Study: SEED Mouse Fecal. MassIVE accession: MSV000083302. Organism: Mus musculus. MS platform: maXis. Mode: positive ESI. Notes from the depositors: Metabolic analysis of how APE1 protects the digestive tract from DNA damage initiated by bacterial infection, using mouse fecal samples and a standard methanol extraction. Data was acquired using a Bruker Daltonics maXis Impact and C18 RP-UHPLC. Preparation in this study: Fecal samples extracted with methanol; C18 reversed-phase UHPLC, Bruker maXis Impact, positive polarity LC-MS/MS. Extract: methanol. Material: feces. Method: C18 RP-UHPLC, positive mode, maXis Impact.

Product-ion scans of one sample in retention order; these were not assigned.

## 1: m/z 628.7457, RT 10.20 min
# m/z	relative abundance
628.745	100
621.407	3
563.366	3
505.325	4
496.325	1
467.299	2
447.283	4
438.277	3
409.258	3
389.244	3
380.238	2
351.218	2
329.151	4
325.155	2
323.142	2
311.142	2
255.115	2
237.102	2
211.089	2
209.075	2
197.074	3
195.094	2
193.079	2
181.080	2
175.131	1
137.055	3
123.040	5
117.088	2

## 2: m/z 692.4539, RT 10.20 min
# m/z	relative abundance
692.452	100
621.399	2
563.364	2
505.320	2
475.296	2
447.284	2
446.275	2
438.277	1
417.254	2
409.258	1
405.242	1
389.250	2
387.192	2
380.238	1
329.150	3
223.089	2
209.073	2
197.075	2
195.095	1
193.079	2
181.079	3
179.065	2
175.131	2
137.056	1
123.039	3
117.089	3
115.073	2
81.030	2

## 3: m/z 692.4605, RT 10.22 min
# m/z	relative abundance
692.458	100
679.451	2
621.410	2
563.370	2
505.330	2
504.321	2
447.288	2
417.258	2
405.239	2
389.247	2
387.201	1
385.179	1
359.213	1
347.201	1
329.153	4
255.117	2
237.109	1
223.094	1
211.094	1
209.076	2
197.077	2
195.099	1
193.083	1
181.082	2
175.131	2
137.056	2
123.040	4
117.090	2

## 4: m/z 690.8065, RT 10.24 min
# m/z	relative abundance
688.565	30
687.559	33
679.454	57
621.410	30
563.367	36
505.327	49
504.323	38
475.299	45
447.286	45
438.281	32
417.262	43
405.241	35
389.245	48
388.240	32
385.177	43
369.186	41
329.154	100
255.116	60
237.108	29
209.077	35
197.078	43
195.098	32
181.082	73
179.103	36
175.130	48
137.056	59
123.041	68
117.090	35

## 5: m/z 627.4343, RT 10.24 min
# m/z	relative abundance
625.293	49
624.029	82
621.409	77
563.368	72
505.329	70
496.321	36
448.296	36
447.289	85
438.284	51
409.260	57
389.245	97
380.240	43
341.153	37
329.156	73
325.159	37
323.143	41
313.198	39
255.118	47
237.106	55
209.077	64
197.076	48
195.097	37
193.080	65
181.082	100
175.131	55
165.050	51
137.057	72
123.041	95

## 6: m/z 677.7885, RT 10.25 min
# m/z	relative abundance
677.786	100
675.686	2
675.439	3
675.187	3
674.936	3
651.423	2
563.376	3
505.331	2
482.312	2
453.291	2
447.289	3
424.270	2
409.264	2
395.247	2
389.250	2
387.196	2
369.186	2
361.220	2
329.156	4
211.092	3
209.078	2
197.076	2
195.098	2
193.082	2
181.082	3
175.131	2
137.057	2
123.041	4

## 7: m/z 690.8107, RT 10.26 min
# m/z	relative abundance
687.567	32
687.452	25
679.453	30
621.417	33
563.370	29
505.328	30
447.289	40
446.283	26
438.282	36
417.260	29
409.267	27
387.198	23
385.181	36
383.165	24
380.243	27
369.188	27
329.153	100
311.144	25
255.120	51
211.091	25
209.076	37
197.077	52
195.098	41
183.061	26
181.082	33
137.056	30
123.041	54
117.091	43

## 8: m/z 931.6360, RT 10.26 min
# m/z	relative abundance
931.636	100
929.471	1
912.627	1
911.612	1
853.576	2
795.536	2
737.493	3
680.458	2
679.455	4
622.420	1
621.416	4
563.375	3
515.239	1
505.328	3
447.289	3
445.269	1
389.251	3
253.102	1
233.173	1
215.144	1
186.121	2
175.131	2
157.121	2
157.102	2
137.058	1
123.041	1
117.089	2
99.079	2

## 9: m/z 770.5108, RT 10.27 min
# m/z	relative abundance
770.510	100
737.497	1
679.455	2
621.405	2
563.365	2
505.318	1
447.274	2
409.262	1
397.177	1
329.156	2
295.150	2
267.117	2
255.118	2
237.109	2
223.093	2
209.076	3
197.078	2
195.098	2
193.082	2
181.082	3
179.066	1
177.110	1
157.119	1
137.057	2
133.085	3
123.041	4
117.090	2
89.060	2

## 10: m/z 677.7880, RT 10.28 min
# m/z	relative abundance
677.785	100
675.440	2
675.185	2
563.376	1
535.343	1
505.332	2
496.319	1
482.314	2
477.298	1
453.792	1
453.288	2
447.288	2
438.283	1
424.276	1
395.247	2
389.248	2
361.217	2
329.155	3
255.116	2
237.107	2
209.075	2
197.077	3
195.097	2
181.083	3
137.057	2
123.040	3
117.090	2
99.079	1

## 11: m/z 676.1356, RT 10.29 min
# m/z	relative abundance
674.576	35
673.563	68
563.376	33
535.341	33
511.333	34
505.329	36
453.289	35
448.295	35
447.291	60
438.285	31
424.268	50
409.267	36
369.185	46
345.150	41
329.155	100
313.160	35
255.119	66
237.109	54
209.078	33
197.077	78
195.098	45
181.084	34
177.088	34
137.056	39
123.080	31
123.041	86
117.091	51
99.081	32

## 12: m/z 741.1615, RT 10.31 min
# m/z	relative abundance
741.160	100
739.367	2
737.497	1
679.455	2
563.369	1
467.302	1
447.294	2
432.267	1
381.187	2
369.185	1
329.153	1
271.113	1
255.119	3
253.101	1
237.107	1
223.091	1
209.076	1
197.078	2
193.080	2
181.081	2
175.132	2
157.122	1
137.058	1
133.085	2
123.041	3
117.090	2
115.074	1
99.080	2

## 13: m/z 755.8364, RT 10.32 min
# m/z	relative abundance
755.835	100
753.383	2
679.459	2
512.823	1
512.325	1
483.294	2
447.287	2
438.288	2
425.260	2
387.194	2
385.181	1
369.187	1
367.213	1
267.121	1
255.118	2
237.109	2
223.092	1
209.078	2
197.077	2
195.098	2
193.082	1
181.084	2
175.132	1
137.058	2
133.086	2
123.041	2
117.090	2
89.060	2

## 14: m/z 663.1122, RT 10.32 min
# m/z	relative abundance
663.111	100
661.485	1
661.331	2
621.417	2
607.399	2
563.365	1
505.333	2
489.322	2
467.312	1
460.296	1
447.296	3
433.275	3
431.276	2
409.264	1
389.250	2
375.237	2
341.153	1
329.156	4
255.118	3
211.092	2
209.078	3
197.079	3
195.099	2
193.081	2
181.084	3
137.057	4
123.041	4
117.090	2

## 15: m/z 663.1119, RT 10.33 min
# m/z	relative abundance
663.111	100
661.506	1
621.418	2
563.376	1
549.361	1
505.331	2
491.315	1
489.315	2
447.287	2
438.284	1
433.272	2
431.275	2
409.263	2
389.249	1
375.233	2
330.157	1
329.155	4
255.117	3
237.108	2
211.091	2
209.079	2
197.076	3
193.083	2
181.083	3
137.056	2
123.080	1
123.041	4
117.091	2

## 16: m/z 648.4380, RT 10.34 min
# m/z	relative abundance
648.436	100
645.537	3
621.415	4
585.521	2
563.371	3
506.332	2
505.333	3
496.321	2
467.304	2
447.290	4
438.282	3
409.764	2
409.264	3
389.249	4
343.168	2
330.158	2
329.155	6
325.162	2
255.120	3
211.092	2
209.078	2
197.078	4
195.099	3
183.063	2
181.083	3
137.056	2
123.041	4
117.091	2

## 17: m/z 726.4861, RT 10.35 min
# m/z	relative abundance
726.483	100
723.475	2
685.433	2
563.376	2
505.331	1
504.316	1
497.820	1
497.316	1
468.297	1
389.249	2
385.183	1
341.153	1
329.154	2
255.119	1
253.101	1
237.108	1
211.093	1
197.078	2
195.098	2
193.082	2
186.121	1
183.062	1
181.081	3
175.132	1
137.056	1
133.088	1
123.040	4
117.090	3

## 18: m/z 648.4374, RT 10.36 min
# m/z	relative abundance
648.436	100
621.414	3
563.373	3
525.346	1
505.331	4
496.330	2
467.803	2
467.306	2
447.290	4
438.787	2
438.285	2
429.282	1
409.769	1
409.264	3
389.249	4
380.243	2
371.236	1
331.209	2
329.156	4
313.196	1
255.118	2
197.078	3
195.098	2
181.083	2
175.131	2
137.056	2
123.041	3
117.089	2

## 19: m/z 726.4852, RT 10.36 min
# m/z	relative abundance
726.484	100
685.433	2
679.457	1
563.373	1
505.336	1
497.316	1
468.296	2
467.300	2
449.266	1
447.289	2
438.283	2
410.255	2
389.251	2
381.234	1
369.188	1
329.157	2
255.121	1
253.103	1
209.078	2
197.077	2
195.098	2
193.082	1
181.083	2
177.110	1
175.131	2
123.041	3
117.091	2
89.059	1

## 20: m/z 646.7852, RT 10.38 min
# m/z	relative abundance
643.524	27
622.413	27
621.413	71
563.374	66
506.332	27
505.328	82
496.325	50
467.307	67
447.290	100
438.787	42
438.284	87
409.765	39
409.265	79
389.249	75
380.242	46
371.237	40
351.220	34
329.155	83
255.119	46
209.078	35
197.077	46
193.082	29
181.083	36
175.131	41
137.056	33
123.041	71
117.091	29
99.081	31

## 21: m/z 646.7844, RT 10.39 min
# m/z	relative abundance
643.524	28
622.416	31
621.417	84
563.375	69
525.346	46
505.335	94
496.326	56
467.808	39
467.306	77
447.291	100
438.783	34
438.286	78
409.766	38
409.264	76
389.249	87
380.242	49
371.241	37
351.222	28
329.154	86
313.197	37
255.120	54
233.174	31
197.078	41
195.097	29
181.083	44
137.056	44
123.041	85
117.091	53

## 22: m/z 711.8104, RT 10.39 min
# m/z	relative abundance
711.809	100
695.449	1
679.455	2
637.412	1
621.408	1
505.330	2
475.302	2
447.288	2
446.285	1
417.261	1
409.263	1
405.240	2
389.250	1
329.153	1
311.146	1
271.115	1
255.120	2
251.123	1
237.109	2
209.078	2
197.076	2
195.098	2
193.084	1
181.082	1
137.058	2
133.085	2
123.041	2
117.090	1

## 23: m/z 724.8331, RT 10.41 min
# m/z	relative abundance
721.472	56
721.140	49
679.457	63
623.398	54
526.333	53
468.298	83
467.308	50
447.288	64
439.273	53
438.281	59
409.265	90
403.191	50
387.194	50
380.241	52
367.176	56
333.186	50
329.154	99
255.120	63
209.078	62
197.076	91
195.098	88
193.081	49
181.083	51
175.133	55
137.056	84
133.085	59
123.040	100
87.044	55

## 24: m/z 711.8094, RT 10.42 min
# m/z	relative abundance
711.809	100
695.454	1
679.453	1
563.374	1
505.328	1
504.324	1
496.327	1
467.305	2
447.288	2
446.285	1
417.262	1
409.263	2
389.249	2
388.239	1
329.155	2
295.149	1
255.118	1
237.108	2
223.094	1
211.092	1
209.077	2
197.077	2
195.098	1
181.083	2
175.132	1
137.056	1
123.041	3
117.091	3

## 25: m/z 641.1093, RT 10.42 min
# m/z	relative abundance
621.414	49
563.375	52
525.347	59
505.334	69
496.829	35
496.326	50
467.808	45
467.303	59
447.290	90
438.787	45
438.285	100
409.764	36
409.265	99
389.251	74
380.244	62
371.238	33
351.221	49
329.155	47
313.196	43
255.118	40
211.093	33
209.077	54
197.076	38
181.083	31
175.133	44
137.057	36
123.041	84
117.089	36

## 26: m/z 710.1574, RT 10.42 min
# m/z	relative abundance
621.412	58
521.328	54
505.333	65
504.323	73
475.301	55
447.291	100
446.280	64
438.288	72
417.265	92
405.245	66
389.246	74
388.240	67
380.241	65
351.217	54
329.154	92
255.119	72
237.108	66
233.171	55
223.092	57
209.078	87
197.078	80
186.123	72
181.085	68
157.120	64
137.057	90
133.086	58
123.042	73
117.091	88

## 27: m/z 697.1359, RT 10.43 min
# m/z	relative abundance
697.134	100
679.451	2
505.330	2
496.329	2
467.306	2
453.291	2
447.288	2
438.283	2
424.265	2
409.264	2
389.249	2
367.170	2
329.155	2
311.143	2
295.148	2
255.117	3
237.108	3
223.094	2
211.094	2
209.079	2
197.078	3
195.097	2
193.083	2
181.082	2
157.122	2
137.058	4
123.040	5
117.090	3

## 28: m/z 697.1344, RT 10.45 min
# m/z	relative abundance
697.134	100
679.456	2
563.372	1
511.331	1
482.314	2
453.290	2
447.289	2
424.270	1
419.258	1
409.265	1
395.248	2
389.251	2
341.155	1
329.156	2
295.149	2
267.117	2
255.120	1
237.110	2
209.077	2
197.078	3
195.098	2
193.083	2
181.080	2
175.132	1
137.056	3
123.041	4
117.090	2
99.080	2

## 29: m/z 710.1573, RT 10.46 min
# m/z	relative abundance
695.454	72
679.455	44
621.409	52
563.372	53
505.325	50
447.287	53
446.289	42
417.262	40
403.190	55
388.237	41
329.155	62
285.130	47
283.116	43
271.116	53
267.120	55
255.119	69
253.101	57
237.107	100
235.130	44
223.093	41
211.095	59
209.078	62
197.077	69
195.099	60
181.082	69
137.056	63
123.041	86
99.080	39

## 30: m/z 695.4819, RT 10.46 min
# m/z	relative abundance
679.454	54
651.424	36
621.413	37
505.328	44
477.302	34
453.288	38
447.292	55
424.269	43
409.265	43
395.251	36
389.250	34
387.195	61
380.241	42
351.217	38
329.155	58
255.119	52
237.110	52
223.093	34
211.092	38
209.078	39
197.079	53
195.099	36
193.081	49
181.082	52
137.056	43
123.042	100
117.090	57
115.076	34

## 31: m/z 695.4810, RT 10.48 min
# m/z	relative abundance
679.463	49
563.371	53
482.310	56
467.309	47
453.289	75
447.290	80
438.282	50
424.272	61
409.263	52
395.252	48
381.188	50
369.185	49
366.230	62
341.154	46
329.155	70
313.196	56
313.159	51
255.119	63
237.109	73
211.092	56
209.076	67
197.077	80
195.098	64
193.083	54
181.083	91
137.056	85
123.041	100
117.090	67

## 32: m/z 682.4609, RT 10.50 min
# m/z	relative abundance
682.459	100
679.445	3
621.416	2
563.378	2
447.290	2
409.260	2
389.249	2
367.178	2
341.159	2
329.154	2
325.161	2
323.145	2
271.114	2
267.118	2
255.119	2
237.108	2
235.128	2
223.095	2
209.079	4
197.077	3
195.099	3
193.082	2
181.081	2
175.132	2
137.058	2
123.041	5
117.091	2
108.085	2

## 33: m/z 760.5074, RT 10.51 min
# m/z	relative abundance
760.507	100
758.644	1
757.363	1
621.415	1
519.331	2
505.332	1
497.311	1
461.284	1
459.216	1
447.291	1
432.267	1
403.192	2
389.247	1
387.194	2
385.179	1
329.156	2
255.117	2
253.103	1
237.109	2
209.077	1
197.076	3
195.097	2
181.083	2
157.122	2
137.057	3
133.085	2
123.041	3
117.091	2

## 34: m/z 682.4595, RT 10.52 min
# m/z	relative abundance
682.459	100
679.451	2
607.400	1
505.332	1
489.318	2
460.297	2
447.293	2
438.285	2
433.275	2
431.777	1
409.261	2
402.259	2
389.248	2
375.236	2
329.155	2
267.121	2
255.118	2
237.108	2
221.115	2
211.093	2
209.077	2
197.078	3
195.099	2
193.082	2
181.085	3
137.057	2
123.041	5
117.090	2

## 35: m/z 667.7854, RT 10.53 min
# m/z	relative abundance
667.783	100
621.414	2
563.367	1
505.333	2
496.328	2
467.811	1
467.304	3
447.291	3
438.788	2
438.286	3
409.262	3
389.248	3
380.244	4
351.219	3
329.154	2
255.123	2
237.108	2
221.114	2
211.094	2
209.078	2
197.077	2
195.099	2
193.084	2
181.083	3
175.133	2
137.056	3
123.042	3
117.090	3

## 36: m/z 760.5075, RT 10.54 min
# m/z	relative abundance
760.508	100
758.605	1
757.377	1
679.452	2
505.330	1
490.310	1
447.289	2
441.208	2
415.188	1
403.243	1
403.194	1
389.250	1
385.182	1
329.154	2
267.119	1
255.119	2
237.110	1
211.095	1
209.076	2
197.076	2
195.099	2
193.082	1
181.082	2
175.132	2
137.057	3
133.085	3
123.041	3
117.090	2

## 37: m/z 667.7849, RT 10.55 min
# m/z	relative abundance
667.783	100
621.415	2
563.374	3
525.347	1
505.334	4
496.829	1
496.327	2
467.810	2
467.308	2
447.290	3
438.789	2
438.284	3
409.767	1
409.265	3
389.251	3
380.744	1
380.244	2
371.238	1
351.225	1
329.156	2
313.199	1
255.122	1
197.076	1
181.082	1
175.132	1
137.057	2
123.041	2
117.091	2

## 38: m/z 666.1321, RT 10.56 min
# m/z	relative abundance
622.417	37
621.416	48
563.373	55
525.350	39
505.334	64
496.833	27
496.326	53
467.809	31
467.305	58
448.295	30
447.290	100
438.788	33
438.283	72
409.765	37
409.264	51
389.249	58
380.244	32
371.239	24
351.220	28
329.154	36
255.117	26
197.077	29
193.082	26
186.123	24
181.082	34
175.131	41
123.040	51
117.091	37

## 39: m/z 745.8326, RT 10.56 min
# m/z	relative abundance
745.831	100
743.609	3
679.455	1
563.374	1
505.329	2
497.315	1
468.296	2
467.307	1
439.274	1
438.285	2
387.196	2
385.180	2
329.155	2
255.119	2
253.102	1
237.108	2
233.173	1
211.092	1
209.078	1
197.078	3
195.098	2
193.083	2
181.083	2
175.133	1
137.056	1
133.085	1
123.041	2
117.089	1

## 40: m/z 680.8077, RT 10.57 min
# m/z	relative abundance
563.374	32
496.324	22
489.314	22
467.306	28
447.289	29
438.286	30
431.273	30
409.268	26
402.259	28
389.249	34
380.242	23
373.236	28
329.155	38
325.160	25
271.115	24
255.119	31
237.109	23
223.093	25
221.116	29
211.091	28
209.078	35
197.077	35
195.099	31
193.082	41
181.082	34
137.056	33
123.042	100
117.091	29

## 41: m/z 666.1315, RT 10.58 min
# m/z	relative abundance
621.415	77
563.372	74
525.345	39
505.330	76
496.827	32
496.327	56
467.807	50
467.304	79
447.291	91
438.786	57
438.285	100
409.768	40
409.264	80
389.249	96
380.744	30
380.243	63
371.236	29
351.223	38
331.207	25
329.155	31
313.199	30
233.174	28
197.077	44
181.082	29
175.132	36
137.056	25
123.041	37
117.091	43

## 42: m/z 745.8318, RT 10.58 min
# m/z	relative abundance
745.832	100
743.601	1
681.435	1
679.460	1
497.823	1
447.291	1
439.776	1
439.274	2
438.281	1
409.265	1
403.191	1
389.247	1
385.182	2
381.230	1
369.187	1
329.155	2
255.119	2
237.109	1
221.115	1
197.079	2
195.098	2
193.084	1
181.083	1
137.057	1
123.041	3
117.092	2
115.074	1
99.080	2

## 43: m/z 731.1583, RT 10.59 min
# m/z	relative abundance
731.156	100
729.635	2
729.595	2
728.617	2
727.619	2
563.371	1
505.329	2
504.824	1
504.321	1
475.299	2
446.279	1
438.289	1
417.260	1
409.265	1
385.181	1
329.157	2
311.146	1
255.118	2
235.131	1
223.094	2
211.092	1
209.080	2
197.077	3
195.098	2
181.082	2
175.132	2
137.057	2
123.041	4

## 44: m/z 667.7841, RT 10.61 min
# m/z	relative abundance
667.784	100
622.420	1
621.415	2
563.375	2
554.369	1
525.347	1
505.333	2
496.827	1
496.328	1
467.809	1
467.306	2
448.296	1
447.291	3
438.786	1
438.284	3
409.766	1
409.264	2
389.248	2
380.743	1
380.243	2
351.222	1
331.208	1
313.196	1
233.174	1
186.122	1
175.132	1
123.042	1
117.091	2

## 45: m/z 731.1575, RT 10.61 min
# m/z	relative abundance
731.156	100
729.621	1
728.618	1
727.610	1
695.446	1
679.459	1
504.322	2
475.300	1
447.290	2
417.260	1
409.264	2
403.188	1
389.248	1
388.241	1
385.182	1
380.245	1
351.222	1
329.155	2
255.121	1
237.110	1
197.077	2
195.098	1
181.082	2
175.133	2
137.056	1
123.041	3
117.091	2
115.074	1

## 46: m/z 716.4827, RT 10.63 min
# m/z	relative abundance
716.481	100
714.963	2
713.599	3
668.118	3
667.787	2
667.447	2
438.288	2
409.264	2
395.249	2
389.249	2
387.194	2
385.181	2
369.181	2
341.156	2
329.155	2
255.120	3
251.126	2
237.109	3
221.114	2
211.092	2
209.076	3
197.077	3
195.098	3
181.082	3
175.132	2
137.057	3
123.041	5
117.090	2

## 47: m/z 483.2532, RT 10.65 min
# m/z	relative abundance
483.260	25
481.241	38
353.190	19
295.150	34
293.170	18
277.137	24
267.118	21
255.119	29
253.105	20
251.127	22
249.110	19
239.087	19
237.108	47
235.128	38
223.091	28
221.113	24
209.078	55
197.077	43
195.097	25
193.083	28
183.063	20
181.082	69
179.068	37
177.087	35
163.072	31
137.057	28
123.041	100
121.063	18

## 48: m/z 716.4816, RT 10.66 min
# m/z	relative abundance
716.481	100
714.597	1
713.597	2
709.463	2
679.456	2
651.424	1
621.414	1
482.314	1
453.287	2
447.289	2
438.288	2
424.271	1
419.260	1
409.263	2
409.214	1
395.247	2
385.185	2
329.157	3
255.120	3
237.108	1
211.093	1
209.076	2
197.078	2
195.098	1
181.082	2
137.056	1
123.041	4
117.090	1

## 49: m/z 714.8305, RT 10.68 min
# m/z	relative abundance
679.455	46
667.452	50
511.331	45
482.311	45
477.307	43
467.307	50
453.290	59
447.286	55
438.282	49
424.269	68
409.263	50
389.253	45
369.186	44
329.157	83
311.145	44
295.150	47
255.121	72
253.104	45
237.110	48
223.092	48
211.094	67
209.077	51
197.076	75
195.099	63
181.083	69
175.134	48
137.056	68
123.041	100

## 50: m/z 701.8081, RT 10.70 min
# m/z	relative abundance
701.807	100
699.594	4
699.354	2
489.322	2
460.301	2
447.293	2
433.277	2
409.260	3
403.195	2
385.183	3
367.168	2
341.156	2
329.154	4
255.120	4
253.141	2
253.104	2
237.111	3
211.092	2
209.078	2
197.079	3
195.099	3
193.083	2
183.062	2
181.083	4
175.131	2
137.055	2
123.041	5
117.090	2

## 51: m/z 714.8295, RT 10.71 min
# m/z	relative abundance
667.783	34
482.311	51
467.306	50
453.292	38
447.292	38
424.270	46
419.255	32
409.266	56
397.180	40
385.179	39
369.190	38
351.178	38
341.155	53
329.156	52
323.146	38
295.150	32
267.120	36
255.120	71
251.126	38
237.109	47
211.093	43
209.079	80
197.078	68
195.099	46
193.083	43
181.083	87
137.056	55
123.041	100
